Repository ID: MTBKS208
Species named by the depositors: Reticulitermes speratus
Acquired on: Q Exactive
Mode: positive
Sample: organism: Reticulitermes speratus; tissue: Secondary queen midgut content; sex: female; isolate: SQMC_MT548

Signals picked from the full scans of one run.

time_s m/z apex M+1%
3047 313.273 2.4e4 -
3048 467.836 2.4e4 -
3052 630.770 2.4e4 -
3052 428.382 2.2e4 -
3063 252.217 2.7e4 -
3063 247.094 2.6e4 -
3065 265.143 3.1e4 -
3068 554.869 5.9e4 -
3068 304.263 4.1e4 -
3070 304.195 2.2e4 -
3076 304.303 3.2e4 -
3076 593.598 2.9e4 -
3076 385.351 2.9e4 -
3076 445.408 2.8e4 -
3081 223.064 3.0e4 -
3083 476.969 2.3e4 -
3085 514.845 3.6e4 -
3086 363.994 2.9e4 -
3086 627.820 2.3e4 -
3098 353.942 2.3e4 -
3099 304.298 2.5e4 -
3101 394.293 2.3e4 -
3103 371.168 4.8e4 -
3105 379.097 4.4e4 -
3109 378.264 2.5e4 -
3111 304.192 3.2e4 -
3111 287.205 2.6e4 -
3112 304.307 2.8e4 -
3116 304.234 5.0e4 -
3116 505.244 2.6e4 -
3120 703.540 2.4e4 -
3122 1041.733 2.5e4 -
3122 287.238 2.3e4 -
3124 1040.728 2.3e4 -
3128 304.267 7.7e4 -
3128 304.310 3.0e4 -
3130 1115.750 2.5e4 -
3135 235.169 9.9e4 -
3137 304.193 3.0e4 -
3141 304.225 2.8e4 -
3143 361.993 2.4e4 -
3145 304.298 2.7e4 -
3151 286.238 2.3e4 -
3151 302.196 2.2e4 -
3152 387.136 2.8e4 -
3152 690.828 2.2e4 -
3154 589.896 2.4e4 -
3156 226.180 3.3e4 -
3156 663.454 3.0e4 -
3156 370.982 2.2e4 -
3158 403.204 2.5e4 -
3160 243.043 4.3e4 -
3160 304.199 2.7e4 -
3160 481.015 2.4e4 -
3164 304.189 3.1e4 -
3164 304.303 3.1e4 -
3166 304.272 3.4e4 -
3172 537.536 2.7e4 -
3173 335.972 2.4e4 -
3180 262.074 2.2e4 -
3182 304.307 2.5e4 -
3184 446.121 2.4e4 -
3185 285.243 2.7e4 -
3187 589.895 3.0e4 -
3187 471.044 2.3e4 -
3189 614.484 6.9e4 -
3191 270.214 3.0e4 -
3191 289.237 2.6e4 -
3193 527.435 2.7e4 -
3195 304.234 5.8e4 -
3195 288.253 2.4e4 -
3203 241.180 2.3e4 -
3205 332.279 2.6e4 -
3205 299.258 2.3e4 -
3207 659.514 2.8e4 -
3211 304.193 2.9e4 -
3213 481.015 2.6e4 -
3215 274.274 5.3e4 -
3217 304.298 2.8e4 -
3217 287.205 2.5e4 -
3219 354.933 2.2e4 -
3222 304.267 8.2e4 -
3225 229.199 2.5e4 -
3225 223.169 2.4e4 -
3225 512.848 2.2e4 -
3226 304.304 2.8e4 -
3228 385.220 1.0e5 -
3228 304.225 2.4e4 -
3235 452.322 3.8e4 -
3235 505.244 3.2e4 -
3237 627.820 3.6e4 -
3239 630.770 5.4e4 -
3239 687.878 5.1e4 -
3239 285.221 2.4e4 -
3244 431.238 2.4e4 -
3244 281.142 2.3e4 -
3246 304.185 2.4e4 -
3251 244.154 2.3e4 -
3253 282.222 1.2e5 -
3255 304.197 2.6e4 -
